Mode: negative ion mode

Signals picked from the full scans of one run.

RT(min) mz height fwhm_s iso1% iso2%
11.21 565.050 1.9e6 15 22 6
11.24 422.993 7.7e5 26 - -
11.24 423.000 7.2e5 16 - -
11.28 332.063 1.5e6 16 17 4
11.28 379.033 1.5e6 31 16 -
11.31 175.036 1.0e7 4 - -
11.36 135.036 1.5e6 16 - -
11.36 134.989 1.0e6 21 - -
11.36 363.038 8.3e5 18 - -
11.36 135.073 6.7e5 9 - -
11.39 99.009 9.7e5 12 - -
11.40 437.019 1.6e6 45 - -
11.40 351.039 1.3e6 54 - -
11.41 175.036 2.4e7 12 5 1
11.41 132.031 2.2e7 9 4 1
11.46 135.025 1.0e6 12 - -
11.46 228.997 6.4e5 42 - -
11.48 135.025 8.7e5 15 - -
11.48 128.036 7.7e5 46 - -
11.51 99.009 9.6e5 6 - -
11.51 303.084 7.6e5 13 19 -
11.53 118.999 1.4e6 6 - -
11.58 175.025 5.9e6 30 - -
11.63 335.007 1.5e6 11 9 3
11.76 89.025 1.2e6 12 - -
11.79 165.041 2.9e6 6 - -
11.81 94.981 2.5e6 35 - -
11.84 424.042 6.5e5 9 - -
11.86 88.988 2.8e6 6 - -
11.86 425.039 2.5e6 10 13 -
11.91 209.031 4.1e6 17 6 2
11.91 147.030 7.8e5 268 7 -
11.91 99.009 7.1e5 17 - -
11.94 101.025 7.4e5 9 - -
11.96 305.069 1.4e6 12 25 -
11.96 611.149 6.1e6 13 23 10
11.96 617.156 1.1e6 13 22 9
11.96 313.005 8.3e5 28 8 -
11.96 111.009 7.4e5 12 - -
12.01 220.940 1.6e6 9 4 3
12.01 88.988 1.8e7 12 2 1
12.04 210.973 7.5e5 15 - -
12.09 288.950 6.3e5 14 - -
12.17 482.962 2.8e6 17 10 3
12.17 504.930 6.6e5 17 22 16
12.22 96.960 8.6e5 12 - -
12.25 175.025 7.0e6 6 - -
12.32 117.020 7.8e5 422 - -
12.32 101.025 6.9e5 53 6 -
12.35 111.009 1.2e6 32 6 -
12.35 99.009 8.3e5 37 - -
12.37 191.020 1.0e7 17 7 1
12.37 338.990 8.2e5 22 8 3
12.50 173.010 1.1e6 15 - -
12.50 481.978 8.7e5 17 11 4
12.58 175.025 1.2e7 11 - -
12.66 381.049 6.7e5 14 13 2
12.68 304.079 8.0e6 13 10 1
12.68 286.069 1.5e6 13 10 2
12.68 247.010 1.4e6 14 9 2
12.68 390.069 9.4e5 15 16 4
12.68 176.029 8.5e5 63 17 -
12.76 129.020 2.1e6 140 - -
12.76 89.025 8.6e5 51 - -
12.76 111.009 8.5e5 9 - -
12.79 94.981 2.3e6 29 - -
12.79 173.010 2.2e6 12 7 -
12.86 111.009 7.8e5 6 - -
12.97 111.009 6.1e5 6 - -
13.12 94.981 2.1e6 9 - -
13.20 521.984 1.6e6 19 12 3
13.20 116.983 1.0e6 22 4 -
13.20 543.951 6.7e5 20 25 16
13.30 111.009 6.5e5 36 - -
13.41 189.005 2.2e6 16 7 2
13.46 94.981 2.1e6 12 - -
13.49 101.025 6.1e5 248 - -
13.54 175.025 4.3e6 5 - -
13.54 173.010 1.0e6 5 - -
13.62 173.010 1.1e6 11 - -
13.62 89.025 7.7e5 14 - -
13.64 94.981 2.0e6 14 - -
13.74 99.009 6.3e5 8 - -
13.77 127.004 1.7e6 19 6 1
13.87 99.009 6.1e5 8 - -
13.93 320.063 1.9e6 14 12 2
13.93 302.053 7.3e5 14 11 2
14.03 94.981 2.1e6 19 - -
14.03 173.010 1.5e6 19 - -
14.03 89.025 8.3e5 96 - -
14.03 99.009 7.4e5 17 - -
14.03 111.009 7.0e5 39 - -
14.13 173.105 2.6e6 23 7 -
14.16 183.113 1.3e6 23 - -
14.16 173.010 1.2e6 20 - -
14.16 172.958 8.7e5 25 - -
14.21 94.981 1.9e6 6 - -
14.23 99.009 6.5e5 8 - -
14.44 129.020 1.2e6 194 - -
14.44 99.009 6.2e5 9 - -
